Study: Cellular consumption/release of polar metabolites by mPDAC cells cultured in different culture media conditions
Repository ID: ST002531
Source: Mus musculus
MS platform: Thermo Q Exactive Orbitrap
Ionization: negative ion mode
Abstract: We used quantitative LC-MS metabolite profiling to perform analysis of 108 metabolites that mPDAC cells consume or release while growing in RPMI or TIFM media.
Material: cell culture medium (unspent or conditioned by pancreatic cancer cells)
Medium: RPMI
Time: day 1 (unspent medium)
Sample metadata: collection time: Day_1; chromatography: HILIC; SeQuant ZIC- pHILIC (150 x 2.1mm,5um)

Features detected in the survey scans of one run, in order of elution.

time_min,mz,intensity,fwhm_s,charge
8.22,121.884,3.9e4,11,-
8.22,74.224,3.9e4,13,-
8.22,80.966,3.7e4,52,-
8.22,86.021,3.5e4,16,-
8.24,359.137,1.4e5,15,-
8.24,80.012,8.9e4,29,-
8.24,865.186,8.4e4,13,-
8.24,156.063,7.9e4,15,-
8.24,523.382,7.4e4,18,-
8.24,350.363,7.3e4,14,-
8.24,238.130,7.0e4,86,-
8.24,159.545,6.6e4,13,-
8.24,257.005,6.0e4,15,-
8.24,92.470,5.1e4,16,-
8.24,98.025,4.9e4,18,-
8.24,96.132,4.2e4,21,-
8.24,586.754,4.1e4,9,-
8.24,125.903,4.1e4,18,-
8.24,469.731,3.9e4,20,-
8.26,273.103,1.4e5,8,-
8.26,503.104,1.3e5,9,-
8.26,335.023,6.4e4,6,-
8.26,108.030,5.9e4,11,-
8.26,336.152,4.7e4,6,-
8.26,115.004,4.0e4,9,-
8.26,329.089,2.4e4,10,-
8.28,282.002,4.2e4,6,-
8.30,105.020,7.5e4,17,-
8.30,242.105,5.8e4,63,-
8.30,225.073,5.1e4,8,-
8.30,384.167,4.5e4,7,-
8.30,753.670,4.1e4,7,-
8.30,166.995,3.0e4,8,-
8.32,156.100,6.0e4,4,-
8.32,495.118,5.9e4,24,-
8.32,360.014,3.7e4,28,-
8.32,297.155,2.4e4,14,-
8.32,87.046,2.1e4,20,-
8.34,301.128,8.0e4,11,-
8.34,117.930,7.4e4,120,-
8.34,91.041,3.5e4,46,-
8.34,345.181,3.0e4,11,-
8.34,340.997,2.4e4,17,-
8.34,104.004,2.2e4,11,-
8.34,191.021,1.8e4,33,-
8.36,311.171,6.3e4,47,-
8.36,189.078,6.1e4,41,-
8.36,105.937,4.7e4,19,-
8.36,258.003,4.2e4,10,-
8.36,149.047,2.7e4,19,-
8.36,164.037,2.5e4,23,-
8.36,206.048,2.2e4,39,-
8.36,86.000,1.8e4,13,-
8.36,138.030,1.7e4,12,-
8.38,276.013,1.3e5,16,-
8.38,130.052,3.1e4,14,-
8.38,401.046,3.1e4,6,-
8.38,123.990,2.5e4,21,-
8.38,134.029,2.4e4,33,-
8.40,135.046,6.6e4,30,-
8.40,511.998,4.4e4,16,-
8.40,137.941,3.9e4,31,-
8.40,185.966,2.5e4,23,-
8.40,196.912,2.4e4,35,-
8.42,94.978,7.7e4,14,-
8.42,192.913,6.9e4,33,-
8.42,415.013,4.9e4,16,-
8.42,493.987,4.1e4,14,-
8.42,172.951,3.9e4,5,-
8.42,115.004,3.6e4,8,-
8.42,302.674,2.7e4,14,-
8.42,107.935,2.2e4,27,-
8.42,432.012,2.0e4,13,-
8.44,294.024,5.3e4,16,-
8.44,302.003,4.7e4,27,-
8.44,294.906,2.7e4,31,-
8.44,485.137,2.6e4,10,-
8.46,273.885,6.3e4,33,-
8.46,114.021,2.3e4,17,-
8.46,167.059,2.1e4,34,-
8.48,195.907,2.1e5,37,-
8.48,411.093,1.0e5,28,-
8.48,362.061,4.0e4,14,-
8.48,406.905,2.8e4,31,-
8.48,127.949,2.5e4,19,-
8.48,424.061,2.5e4,7,-
8.48,121.030,2.2e4,34,-
8.48,349.727,2.2e4,10,-
8.48,297.920,2.0e4,29,-
8.48,516.088,1.8e4,8,-
8.50,135.946,1.1e5,28,-
8.50,196.905,6.0e4,34,-
8.50,350.863,5.0e4,29,-
8.50,274.882,3.9e4,29,-
8.50,215.058,2.8e4,18,-
8.50,77.970,2.5e4,11,-
8.50,175.956,2.4e4,28,-
8.50,102.857,1.9e4,10,-
8.50,385.017,1.8e4,6,-
8.50,307.020,1.7e4,13,-
8.52,211.051,7.9e4,14,-
8.52,96.985,7.8e4,82,-
8.52,159.067,4.6e4,16,-
8.52,156.945,3.8e4,25,-
8.52,94.990,3.7e4,18,-
8.52,186.108,1.9e4,8,-
8.52,188.114,1.7e4,8,-
8.54,325.187,4.2e4,20,-
8.54,172.967,4.2e4,24,-
8.54,227.131,2.7e4,19,-
8.54,239.025,1.8e4,13,-
8.56,206.952,2.9e4,31,-
8.56,398.876,2.9e4,28,-
8.56,438.988,2.5e4,13,-
8.56,139.977,2.0e4,30,-
8.58,361.010,8.0e4,17,-
8.58,162.961,4.7e4,34,-
8.58,136.045,4.4e4,13,-
8.58,358.883,3.8e4,27,-
8.58,424.017,3.2e4,10,-
8.58,360.891,2.3e4,12,-
8.58,484.883,1.9e4,10,-
8.60,184.090,5.7e4,11,-
8.60,286.061,5.2e4,13,-
8.60,120.058,3.9e4,11,-
8.60,104.004,2.3e4,14,-
8.60,865.174,2.2e4,23,-
8.60,553.813,2.1e4,5,-
8.60,238.110,2.0e4,28,-
8.60,300.103,1.8e4,10,-
8.60,307.995,1.8e4,21,-
8.62,89.025,6.4e4,22,-
8.62,356.053,5.2e4,12,-
8.62,283.032,3.3e4,14,-
8.62,442.529,2.0e4,8,-
8.64,174.963,7.9e4,30,-
8.64,313.011,6.4e4,10,-
8.64,242.054,5.7e4,15,-
8.64,159.042,5.7e4,10,-
8.64,277.966,4.9e4,34,-
8.64,220.938,3.2e4,27,-
8.64,71.014,2.6e4,16,-
8.64,397.164,2.4e4,12,-
8.64,339.203,2.3e4,29,-
8.66,179.058,1.3e5,18,-
8.66,308.997,1.2e5,11,-
8.66,320.898,4.1e4,25,-
8.66,143.036,4.1e4,25,-
8.66,190.074,2.7e4,17,-
8.66,326.094,2.5e4,8,-
8.66,104.004,2.3e4,12,-
8.66,386.975,2.2e4,10,-
8.66,523.374,2.1e4,13,-
8.66,447.176,2.0e4,6,-
8.68,338.006,9.2e4,13,1
8.68,312.901,4.9e4,24,-
8.68,172.953,4.5e4,15,-
8.68,106.070,2.9e4,11,-
8.68,334.994,2.9e4,11,-
8.68,349.122,2.8e4,8,-
8.68,326.143,2.6e4,13,-
8.68,499.153,2.2e4,27,-
8.68,316.983,2.2e4,15,-
8.68,335.030,2.1e4,10,-
8.70,164.040,1.6e5,12,-
8.70,115.034,5.4e4,12,-
8.70,236.955,5.1e4,27,-
8.70,184.969,4.6e4,33,-
8.70,421.001,4.4e4,11,-
8.70,113.025,3.9e4,21,-
8.70,115.005,3.4e4,6,-
8.70,171.053,2.8e4,8,-
8.70,133.015,2.8e4,18,-
8.70,130.015,2.5e4,13,-
8.70,420.858,2.4e4,27,-
8.70,184.038,2.1e4,24,-
8.70,211.099,1.8e4,29,-
8.70,215.965,1.8e4,14,-
8.72,313.933,1.3e5,27,-
8.72,188.941,1.2e5,36,-
8.72,292.894,9.3e4,29,-
8.72,94.978,8.5e4,10,-
8.72,542.034,5.9e4,12,1
8.72,200.058,5.2e4,16,-
8.72,172.951,5.0e4,27,-
8.72,296.084,4.2e4,11,-
8.72,94.992,3.0e4,23,-
8.72,119.036,2.5e4,30,-
8.72,149.996,2.1e4,31,-
8.72,133.924,2.1e4,33,-
8.72,412.094,2.0e4,22,-
8.72,280.905,1.8e4,8,-
8.74,173.083,4.7e4,11,-
8.74,155.948,4.6e4,31,-
8.74,237.952,4.0e4,28,-
8.74,94.990,3.4e4,18,-
8.74,293.893,2.5e4,13,-
8.74,380.908,2.5e4,12,-
8.74,172.970,2.0e4,16,-
8.74,436.861,1.9e4,24,-
